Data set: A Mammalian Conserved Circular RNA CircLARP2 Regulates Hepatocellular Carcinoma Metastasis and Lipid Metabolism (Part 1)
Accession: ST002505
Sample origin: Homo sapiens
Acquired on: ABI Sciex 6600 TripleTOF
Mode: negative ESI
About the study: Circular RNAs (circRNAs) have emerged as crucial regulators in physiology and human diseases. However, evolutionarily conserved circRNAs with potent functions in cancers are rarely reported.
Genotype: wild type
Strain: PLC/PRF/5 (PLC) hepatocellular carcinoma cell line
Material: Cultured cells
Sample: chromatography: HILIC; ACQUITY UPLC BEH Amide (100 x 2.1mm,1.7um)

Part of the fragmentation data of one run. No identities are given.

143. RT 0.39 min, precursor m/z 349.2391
strong (>30%): 349.2358 265.1463 96.9583
medium (5-30%): 347.2273
weak (<5%): 61.9877 79.9651 98.9595 146.9634 267.1384 269.0410

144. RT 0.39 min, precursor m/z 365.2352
strong (>30%): 96.9610 349.2411 265.1440
medium (5-30%): 61.9899 116.9266 283.2625 100.9247 146.9600 152.9894 225.2194 227.2059 255.2285 267.1521 283.1041

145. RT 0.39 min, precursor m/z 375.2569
strong (>30%): 293.1811 96.9596 375.2559 365.2414
medium (5-30%): 265.1440 59.0108 146.9634 283.2649 349.2358 365.1931
weak (<5%): 79.9576 170.8813 176.9274 345.0001

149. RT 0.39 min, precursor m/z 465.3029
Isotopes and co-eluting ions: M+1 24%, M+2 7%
strong (>30%): 465.3042
medium (5-30%): 96.9583

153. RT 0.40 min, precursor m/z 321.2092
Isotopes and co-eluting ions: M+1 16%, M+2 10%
strong (>30%): 321.2050 96.9583
weak (<5%): 79.9601 59.0140

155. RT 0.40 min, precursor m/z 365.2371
strong (>30%): 265.1440 335.2282 96.9596 116.9281 59.0172 321.2050 79.9614 152.9807 180.8873
medium (5-30%): 61.9866 80.9659 98.9497 100.9289 117.9270

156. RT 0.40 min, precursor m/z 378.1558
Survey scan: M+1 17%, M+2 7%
strong (>30%): 293.1811
medium (5-30%): 365.2387 96.9569
weak (<5%): 61.9866

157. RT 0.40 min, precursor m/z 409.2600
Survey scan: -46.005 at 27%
strong (>30%): 409.2581 293.1835
medium (5-30%): 255.2307 96.9555 265.1463 59.0140 61.9866 116.9312 152.9842 309.1642 365.2361
weak (<5%): 79.9576 80.9634 117.9270

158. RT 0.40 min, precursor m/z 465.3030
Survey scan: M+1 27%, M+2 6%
strong (>30%): 465.3011
medium (5-30%): 96.9610

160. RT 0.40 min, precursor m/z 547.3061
strong (>30%): 473.2732 465.2951
medium (5-30%): 474.2794

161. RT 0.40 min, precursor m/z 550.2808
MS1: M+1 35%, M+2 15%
strong (>30%): 465.3072 550.2748
medium (5-30%): 473.2762 466.2989 468.2975

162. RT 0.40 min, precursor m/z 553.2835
strong (>30%): 265.1509 465.3102
medium (5-30%): 550.2814 553.2817 466.3019 473.2732
weak (<5%): 146.9669 468.3158

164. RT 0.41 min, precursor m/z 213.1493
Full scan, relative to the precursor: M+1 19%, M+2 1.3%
strong (>30%): 118.9041

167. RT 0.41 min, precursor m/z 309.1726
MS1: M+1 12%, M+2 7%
strong (>30%): 309.1691 96.9583
medium (5-30%): 293.1739
weak (<5%): 79.9551

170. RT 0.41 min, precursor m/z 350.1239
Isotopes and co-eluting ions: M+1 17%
strong (>30%): 265.1440
medium (5-30%): 96.9624 339.1967 61.9888
weak (<5%): 337.2044

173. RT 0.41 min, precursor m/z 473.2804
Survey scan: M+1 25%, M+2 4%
strong (>30%): 473.2823
weak (<5%): 423.2766

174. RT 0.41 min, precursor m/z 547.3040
strong (>30%): 473.2762
medium (5-30%): 465.3042 474.2794

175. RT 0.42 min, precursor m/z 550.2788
strong (>30%): 465.3011 473.2854 550.2814
medium (5-30%): 466.2928 96.9596 474.2825
weak (<5%): 61.9866 468.2945

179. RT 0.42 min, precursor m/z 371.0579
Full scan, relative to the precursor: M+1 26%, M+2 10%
strong (>30%): 79.9589
medium (5-30%): 93.0334 367.2260

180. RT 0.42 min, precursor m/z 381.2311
strong (>30%): 381.2351
medium (5-30%): 96.9583
weak (<5%): 79.9601 122.9726 227.2038 59.0140 95.9550 265.1463 265.1555

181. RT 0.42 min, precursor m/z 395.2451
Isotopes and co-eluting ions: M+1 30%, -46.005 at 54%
strong (>30%): 381.2242 395.2467
medium (5-30%): 96.9610 310.1780 152.9859

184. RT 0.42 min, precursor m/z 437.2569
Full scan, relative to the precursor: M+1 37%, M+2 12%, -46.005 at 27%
strong (>30%): 283.2696 353.1964 431.2054 152.9842 96.9610
medium (5-30%): 61.9877 80.9672 255.2329 339.1941 353.0432 265.1418 265.1578 284.2566 337.1992

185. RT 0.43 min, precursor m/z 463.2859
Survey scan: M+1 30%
strong (>30%): 463.2847
medium (5-30%): 96.9610 381.2379 437.2577 283.2696 353.1964 283.2507 293.1811
weak (<5%): 79.9576 116.9266 126.9084 146.9566 187.0026 217.0124

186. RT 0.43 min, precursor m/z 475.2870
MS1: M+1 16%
strong (>30%): 463.2998 187.0065 146.9634
medium (5-30%): 96.9610 221.0822 235.0994 381.2296 146.9720 204.9212 283.2507 375.0191 437.2283 464.2773

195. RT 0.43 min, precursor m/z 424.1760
strong (>30%): 339.1941
medium (5-30%): 340.1964 61.9888 96.9624 353.1884 395.2132 395.2411

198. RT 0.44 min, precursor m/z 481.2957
strong (>30%): 481.2914 469.2863
medium (5-30%): 96.9610 397.2298 425.2562 339.1941
weak (<5%): 61.9899 79.9576 325.1786 339.2045 340.2145 399.2291 470.2822 118.9194

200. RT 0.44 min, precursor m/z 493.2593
strong (>30%): 485.2762 493.2545
medium (5-30%): 486.2765

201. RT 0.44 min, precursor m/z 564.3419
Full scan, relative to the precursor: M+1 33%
strong (>30%): 564.3427
weak (<5%): 41.9981

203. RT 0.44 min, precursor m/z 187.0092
strong (>30%): 115.0245 107.0539
medium (5-30%): 79.9589 43.0039

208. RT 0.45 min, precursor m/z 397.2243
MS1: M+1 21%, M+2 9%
strong (>30%): 339.1993 397.2270
medium (5-30%): 183.0159 96.9624

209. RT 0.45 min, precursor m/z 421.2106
strong (>30%): 339.1941 397.2214
medium (5-30%): 80.9647

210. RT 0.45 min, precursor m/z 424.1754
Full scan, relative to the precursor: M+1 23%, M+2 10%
strong (>30%): 339.1993
weak (<5%): 340.2042

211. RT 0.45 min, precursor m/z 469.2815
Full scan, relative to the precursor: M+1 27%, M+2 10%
strong (>30%): 469.2802
medium (5-30%): 339.1941
weak (<5%): 425.2591 340.2068 451.0690 96.9583 141.0152 325.1761 326.1827 424.2687 424.3005

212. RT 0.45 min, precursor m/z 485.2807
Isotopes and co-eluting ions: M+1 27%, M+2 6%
strong (>30%): 485.2793
weak (<5%): 469.2741 483.7483

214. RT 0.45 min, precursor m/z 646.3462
strong (>30%): 564.3393
medium (5-30%): 565.3478

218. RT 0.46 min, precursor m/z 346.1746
strong (>30%): 325.1811
medium (5-30%): 183.0139 41.9981

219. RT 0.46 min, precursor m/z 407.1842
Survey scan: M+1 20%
strong (>30%): 325.1837

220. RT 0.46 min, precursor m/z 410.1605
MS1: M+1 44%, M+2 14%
strong (>30%): 325.1837
medium (5-30%): 326.1802

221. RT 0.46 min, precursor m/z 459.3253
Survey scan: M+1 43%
strong (>30%): 459.3221
weak (<5%): 325.1862 410.3078

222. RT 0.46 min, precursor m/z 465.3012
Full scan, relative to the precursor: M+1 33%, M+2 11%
strong (>30%): 465.2981
medium (5-30%): 459.3252 96.9583
weak (<5%): 460.3315

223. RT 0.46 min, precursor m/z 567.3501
strong (>30%): 567.3508 465.2951
weak (<5%): 459.3131 466.3110 96.9569 485.2793

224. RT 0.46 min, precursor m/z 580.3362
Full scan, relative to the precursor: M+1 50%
strong (>30%): 580.3333
medium (5-30%): 567.3508 346.1782 465.3042 362.1838
weak (<5%): 276.1585 359.1843 523.2728 524.2858 41.9990 220.1389 221.1512

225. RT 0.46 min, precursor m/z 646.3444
strong (>30%): 564.3459
medium (5-30%): 580.3434 346.1782 428.1820 565.3478 368.1636 567.3475 586.3232 210.0093

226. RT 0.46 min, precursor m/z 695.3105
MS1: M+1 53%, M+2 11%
strong (>30%): 695.3108
medium (5-30%): 564.3459 59.0140
weak (<5%): 580.3333 346.1808 368.1609 565.3511 210.0194 428.1762

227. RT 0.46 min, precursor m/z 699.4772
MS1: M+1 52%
strong (>30%): 699.4742 695.3182
weak (<5%): 696.3079 509.2795

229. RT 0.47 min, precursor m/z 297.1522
strong (>30%): 183.0159
medium (5-30%): 197.0273
weak (<5%): 184.0209 198.0405

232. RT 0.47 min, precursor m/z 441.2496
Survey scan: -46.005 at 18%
strong (>30%): 441.2510
medium (5-30%): 403.2625 96.9624 311.1662
weak (<5%): 340.1964 79.9589 340.2223 404.2620 341.1871 403.1863 311.1414 403.2032

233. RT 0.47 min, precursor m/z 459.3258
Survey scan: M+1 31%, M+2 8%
strong (>30%): 459.3252
weak (<5%): 441.2540 403.2709

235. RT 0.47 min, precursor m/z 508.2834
strong (>30%): 508.2811 473.2793
medium (5-30%): 459.3372 474.2886
weak (<5%): 41.9972

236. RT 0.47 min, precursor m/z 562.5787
strong (>30%): 508.2938 473.2915
medium (5-30%): 230.1531 231.1647 459.3282 474.2978 509.2700 509.2795

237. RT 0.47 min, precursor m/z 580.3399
strong (>30%): 580.3434
medium (5-30%): 346.1755 563.3450
weak (<5%): 473.2885 359.1897 362.1704 508.2621 508.2811 523.2792 128.0094 220.1389 41.9990 221.1491 276.1678

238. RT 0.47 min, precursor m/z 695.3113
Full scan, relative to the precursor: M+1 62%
strong (>30%): 695.3108
medium (5-30%): 59.0140
weak (<5%): 580.3401 693.1265 346.1729 523.2535 581.3256

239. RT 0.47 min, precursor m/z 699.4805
strong (>30%): 695.3108 699.4705
medium (5-30%): 696.3115 61.9899
weak (<5%): 580.3300

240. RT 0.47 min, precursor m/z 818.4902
strong (>30%): 564.3427
medium (5-30%): 699.4742 695.3034 565.3478

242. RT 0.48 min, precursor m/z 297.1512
strong (>30%): 183.0177
medium (5-30%): 184.0228 132.0518 198.0365

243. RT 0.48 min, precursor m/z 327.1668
strong (>30%): 297.1523
medium (5-30%): 183.0121 185.0096
weak (<5%): 151.9622

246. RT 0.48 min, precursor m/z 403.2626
strong (>30%): 403.2625
medium (5-30%): 290.9023
weak (<5%): 311.1637 196.9090 112.9886 309.8959 397.2270

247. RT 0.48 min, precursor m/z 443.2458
strong (>30%): 403.2681 359.1524
medium (5-30%): 427.2115
weak (<5%): 59.0118 346.1834 404.2704 428.2169

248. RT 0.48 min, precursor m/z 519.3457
strong (>30%): 459.3312
medium (5-30%): 359.1524 403.2653 427.2289 460.3285 59.0183 360.1597 443.2486

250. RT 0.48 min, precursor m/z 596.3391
strong (>30%): 563.3383 585.3369 359.1763
medium (5-30%): 59.0140 362.1678 367.2071 159.0779 346.1729 359.1977 409.2184 536.4952 536.5050 586.3198 41.9945

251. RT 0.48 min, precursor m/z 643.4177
strong (>30%): 643.4183
medium (5-30%): 563.3350
weak (<5%): 563.3150 61.9888 311.1612 359.1790 536.5018 585.3505 596.2831 596.3209 596.3449 596.3724 59.0129 112.9856

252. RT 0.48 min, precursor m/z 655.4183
strong (>30%): 655.4138 643.4147
medium (5-30%): 437.2459 277.1799 347.2299
weak (<5%): 59.0118 59.0183 61.9877 205.1627 293.1811 347.2090 395.2467 437.2665 644.4202

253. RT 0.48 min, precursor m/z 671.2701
strong (>30%): 671.2756 655.4210
medium (5-30%): 643.4005 395.2383 643.4147 59.0129
weak (<5%): 293.1715 309.1667 337.1915 339.1916 347.2116 437.2459 437.2636 523.2375

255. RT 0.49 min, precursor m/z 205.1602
strong (>30%): 205.1627
medium (5-30%): 61.9888 189.1281

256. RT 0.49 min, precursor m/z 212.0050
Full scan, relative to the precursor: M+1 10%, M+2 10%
strong (>30%): 132.0502 79.9589 180.0341
medium (5-30%): 126.9068 205.1567 104.0541 80.9659 116.0743 48.9765 61.9866 116.0697 140.9268
weak (<5%): 57.9695 68.9933

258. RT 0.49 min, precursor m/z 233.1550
strong (>30%): 68.9956 112.9856
medium (5-30%): 233.1558

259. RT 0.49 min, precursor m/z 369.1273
strong (>30%): 311.1662 233.1600
medium (5-30%): 80.9685 98.9595 109.0329 138.9985 157.0041 183.0139 195.0423 197.0629 271.0707 284.1098 284.1240 289.0837

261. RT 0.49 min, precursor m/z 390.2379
strong (>30%): 374.2385
medium (5-30%): 390.2399

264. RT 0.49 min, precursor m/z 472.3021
strong (>30%): 472.2986 404.2592
medium (5-30%): 112.9901 205.1587 290.9023 59.0162 266.1334 311.1662 61.9877 112.9752 119.9452 146.9634 196.9189 297.1474

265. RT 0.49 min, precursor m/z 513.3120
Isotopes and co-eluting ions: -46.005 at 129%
strong (>30%): 513.3083 473.2671
medium (5-30%): 472.2986 112.9856 311.1662 404.2648 472.2711 511.7146 121.9432 266.1196 396.1384 471.7979

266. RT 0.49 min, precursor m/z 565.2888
strong (>30%): 41.9990 563.5685

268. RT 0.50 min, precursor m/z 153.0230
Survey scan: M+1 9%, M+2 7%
strong (>30%): 96.9624 79.9614
medium (5-30%): 71.0544 95.9509

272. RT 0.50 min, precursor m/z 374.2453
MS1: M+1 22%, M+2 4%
strong (>30%): 374.2440
weak (<5%): 232.1099

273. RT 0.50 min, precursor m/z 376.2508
strong (>30%): 374.2440
medium (5-30%): 376.2473

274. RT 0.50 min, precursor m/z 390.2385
strong (>30%): 390.2344 374.2358 59.0151 376.2500
medium (5-30%): 60.0189 175.0168 376.2146
weak (<5%): 96.9583 130.9465 164.0177 283.2554 372.2162 372.2351

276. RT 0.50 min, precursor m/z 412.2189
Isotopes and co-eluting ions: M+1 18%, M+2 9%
strong (>30%): 311.1612 327.1834 390.2288 61.9888 112.9901 288.9022 339.1890
medium (5-30%): 153.0189 194.9069 286.9281 307.8931 374.2412 412.2141

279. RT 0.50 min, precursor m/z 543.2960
strong (>30%): 374.2412 59.0151
medium (5-30%): 375.2477

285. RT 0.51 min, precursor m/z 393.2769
strong (>30%): 59.0139
medium (5-30%): 299.9165 311.1602 311.2990 283.2686 61.9897 205.9155 112.9883 255.2298 311.1874 332.1598 389.1845 390.2330
weak (<5%): 68.9954

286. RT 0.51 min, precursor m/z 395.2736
strong (>30%): 311.1651 206.9147
medium (5-30%): 59.0117 277.1719 112.9853 135.0653 255.2433 277.1883 311.2990 319.2151 393.3564 61.9864 68.9919 96.9497

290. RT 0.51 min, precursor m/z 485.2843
strong (>30%): 374.2426 485.2806
medium (5-30%): 375.2437

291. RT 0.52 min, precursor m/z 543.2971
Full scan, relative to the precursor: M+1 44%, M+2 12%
strong (>30%): 59.0128 485.2713
medium (5-30%): 374.2481 486.2778

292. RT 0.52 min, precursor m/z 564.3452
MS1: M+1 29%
strong (>30%): 564.3406
weak (<5%): 41.9980

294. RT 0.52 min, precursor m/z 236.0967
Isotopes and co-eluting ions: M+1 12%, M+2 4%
strong (>30%): 79.9587
medium (5-30%): 126.1304

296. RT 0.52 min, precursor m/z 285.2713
strong (>30%): 283.2615
medium (5-30%): 285.2705

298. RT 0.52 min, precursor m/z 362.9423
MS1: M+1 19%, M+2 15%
strong (>30%): 174.9642 339.1981 268.9525
medium (5-30%): 183.0134 80.9809 339.3224

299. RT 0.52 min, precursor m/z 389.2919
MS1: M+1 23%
strong (>30%): 59.0139

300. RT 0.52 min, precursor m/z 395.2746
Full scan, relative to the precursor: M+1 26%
strong (>30%): 59.0139
medium (5-30%): 300.8955 132.9977 311.1552

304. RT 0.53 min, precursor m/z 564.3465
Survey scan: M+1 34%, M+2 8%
strong (>30%): 564.3406
weak (<5%): 41.9989

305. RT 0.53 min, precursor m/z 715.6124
strong (>30%): 564.3472 283.2615
medium (5-30%): 565.3558

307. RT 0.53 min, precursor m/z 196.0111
strong (>30%): 79.9588

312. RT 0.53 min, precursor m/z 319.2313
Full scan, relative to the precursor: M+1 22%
strong (>30%): 311.1733 319.2335 79.9601 311.2973
medium (5-30%): 183.0119 80.9671 184.0208
weak (<5%): 312.1681 311.1263
